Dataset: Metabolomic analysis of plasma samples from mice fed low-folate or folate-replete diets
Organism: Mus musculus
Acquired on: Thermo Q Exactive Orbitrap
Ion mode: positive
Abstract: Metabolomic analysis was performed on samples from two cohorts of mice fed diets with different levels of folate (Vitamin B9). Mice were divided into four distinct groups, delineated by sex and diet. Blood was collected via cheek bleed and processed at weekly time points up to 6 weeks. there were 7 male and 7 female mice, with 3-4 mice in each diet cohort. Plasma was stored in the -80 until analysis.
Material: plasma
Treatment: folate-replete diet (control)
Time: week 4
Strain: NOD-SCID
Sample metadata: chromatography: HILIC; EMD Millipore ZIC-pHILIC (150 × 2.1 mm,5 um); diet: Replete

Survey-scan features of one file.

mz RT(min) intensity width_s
115.087 4.52 3.0e5 11
898.783 4.52 1.0e5 8
252.997 4.52 9.8e4 20
98.984 4.52 8.4e4 39
256.263 4.52 8.1e4 7
140.143 4.52 8.0e4 11
199.169 4.54 1.6e5 110
132.066 4.54 1.4e5 19
92.082 4.54 1.2e5 21
248.164 4.54 7.5e4 25
223.108 4.56 1.8e5 27
212.081 4.56 1.4e5 26
87.287 4.56 9.4e4 24
820.582 4.56 7.9e4 10
176.084 4.57 4.8e5 17
87.175 4.57 2.0e5 17
212.015 4.57 1.3e5 42
92.676 4.57 8.6e4 14
171.076 4.59 5.3e5 47
202.107 4.59 3.7e5 32
139.042 4.59 2.8e5 17
296.149 4.59 2.4e5 25
124.039 4.59 1.4e5 25
160.133 4.59 1.3e5 8
173.137 4.59 1.3e5 5
152.057 4.59 1.2e5 14
251.047 4.59 1.1e5 12
775.058 4.59 9.2e4 12
115.075 4.59 8.8e4 6
203.092 4.59 7.9e4 33
856.580 4.59 7.5e4 13
158.081 4.61 3.5e5 31
176.154 4.61 2.5e5 23
273.144 4.61 9.5e4 12
829.552 4.61 9.4e4 32
169.134 4.61 9.4e4 30
837.547 4.61 9.3e4 10
621.564 4.63 3.7e5 14
210.134 4.63 1.8e5 20
137.046 4.63 1.7e5 24
199.108 4.63 1.4e5 33
302.196 4.63 1.2e5 25
195.123 4.63 1.1e5 43
123.117 4.63 1.0e5 10
167.101 4.63 8.9e4 19
283.165 4.63 8.5e4 32
134.071 4.63 7.9e4 15
219.136 4.63 7.5e4 18
97.040 4.63 7.3e4 20
131.034 4.65 5.6e5 23
114.055 4.65 4.6e5 12
138.055 4.65 4.5e5 18
198.074 4.65 4.3e5 18
85.028 4.65 3.0e5 19
186.076 4.65 2.2e5 15
238.119 4.65 1.5e5 40
92.639 4.65 1.4e5 15
434.334 4.65 1.4e5 12
380.173 4.65 1.2e5 27
326.157 4.65 1.2e5 15
89.729 4.65 1.2e5 26
872.768 4.65 1.0e5 13
243.149 4.65 9.4e4 63
168.150 4.65 9.1e4 32
219.013 4.65 8.8e4 12
179.093 4.65 7.9e4 13
114.073 4.65 7.7e4 8
168.113 4.65 7.5e4 58
165.114 4.67 5.9e5 219
177.089 4.67 3.5e5 18
136.048 4.67 2.7e5 14
143.082 4.67 1.7e5 47
804.069 4.67 1.4e5 26
212.178 4.67 1.2e5 18
289.150 4.67 1.2e5 10
167.107 4.67 1.1e5 19
186.185 4.67 1.1e5 18
220.033 4.67 1.0e5 10
229.199 4.67 1.0e5 7
89.090 4.67 9.5e4 10
115.063 4.69 7.1e5 15
328.173 4.69 3.8e5 17
230.144 4.69 3.0e5 6
130.123 4.69 1.8e5 14
176.029 4.69 1.8e5 29
217.014 4.69 1.5e5 17
371.315 4.69 1.0e5 80
796.524 4.69 9.0e4 15
98.060 4.69 7.6e4 13
325.154 4.71 9.1e5 17
227.125 4.71 5.7e5 13
118.082 4.71 3.3e5 14
116.079 4.71 1.8e5 12
289.047 4.71 1.6e5 13
804.738 4.71 1.4e5 24
139.067 4.71 1.2e5 14
172.060 4.71 1.1e5 19
188.092 4.71 9.7e4 24
182.085 4.71 9.4e4 27
899.656 4.71 8.2e4 12
339.141 4.73 6.2e5 13
114.062 4.73 4.0e5 13
342.160 4.73 2.6e5 13
114.033 4.73 2.3e5 12
86.071 4.73 2.1e5 15
189.149 4.73 1.3e5 52
233.163 4.73 1.1e5 8
175.090 4.73 1.0e5 40
215.103 4.73 9.9e4 10
229.118 4.73 8.2e4 12
116.071 4.75 4.3e5 24
117.081 4.75 1.8e5 8
292.066 4.75 1.1e5 12
888.569 4.75 1.0e5 19
216.196 4.75 9.4e4 14
221.121 4.77 6.1e5 31
84.508 4.77 3.2e5 7
227.086 4.77 2.1e5 23
208.072 4.77 1.9e5 15
801.618 4.77 9.6e4 14
159.113 4.77 7.3e4 13
242.100 4.79 3.6e5 29
193.083 4.79 3.0e5 14
184.097 4.79 1.6e5 32
115.075 4.79 1.1e5 25
92.732 4.79 8.5e4 24
139.087 4.79 7.9e4 14
190.061 4.79 7.9e4 10
271.129 4.79 7.7e4 24
690.617 4.79 7.2e4 6
85.076 4.81 4.9e5 12
103.087 4.81 2.1e5 7
621.815 4.81 2.0e5 17
140.082 4.81 1.5e5 28
437.170 4.81 1.5e5 14
92.676 4.81 1.1e5 14
92.602 4.81 9.6e4 37
137.071 4.81 8.6e4 13
168.138 4.83 2.5e5 224
176.071 4.83 9.9e4 6
112.051 4.85 6.6e5 18
215.139 4.85 4.1e5 36
113.060 4.85 3.6e5 15
171.063 4.85 2.2e5 9
116.034 4.85 1.6e5 12
182.030 4.85 1.5e5 11
830.744 4.85 1.5e5 10
248.064 4.85 1.4e5 19
173.117 4.85 1.4e5 26
775.391 4.85 1.4e5 6
87.286 4.85 1.0e5 21
151.087 4.85 8.2e4 9
170.118 4.85 7.8e4 15
144.138 4.87 6.3e5 14
158.118 4.87 1.9e5 28
92.082 4.87 1.6e5 27
621.062 4.89 3.4e5 11
92.639 4.89 1.6e5 26
451.157 4.89 1.3e5 10
87.062 4.89 1.3e5 32
445.165 4.89 1.1e5 45
214.085 4.89 8.7e4 30
181.053 4.91 7.0e5 18
117.091 4.91 6.8e5 13
241.155 4.91 6.6e5 30
149.081 4.91 6.2e5 13
166.107 4.91 3.4e5 13
163.042 4.91 2.9e5 19
134.027 4.91 2.6e5 15
166.142 4.91 2.3e5 8
83.049 4.91 1.5e5 17
88.039 4.91 1.2e5 15
336.180 4.91 1.2e5 7
87.287 4.91 1.1e5 25
812.671 4.91 8.7e4 55
146.118 4.93 6.7e5 18
166.078 4.93 5.2e5 6
214.099 4.93 4.9e5 175
90.066 4.93 2.2e5 12
705.581 4.93 1.7e5 21
271.166 4.93 1.2e5 92
206.140 4.93 8.6e4 112
120.076 4.95 4.2e5 8
298.114 4.95 3.4e5 20
313.176 4.95 3.1e5 184
92.676 4.95 1.2e5 18
394.189 4.95 1.1e5 66
152.047 4.97 5.8e5 24
212.085 4.97 4.7e5 43
276.196 4.97 4.3e5 187
176.105 4.97 3.2e5 9
84.620 4.97 2.1e5 39
119.073 4.97 1.9e5 19
132.052 4.97 1.3e5 19
89.729 4.97 1.1e5 19
359.265 4.99 4.3e5 15
230.158 4.99 4.1e5 24
207.113 4.99 3.5e5 17
166.031 4.99 3.2e5 8
215.094 4.99 2.7e5 49
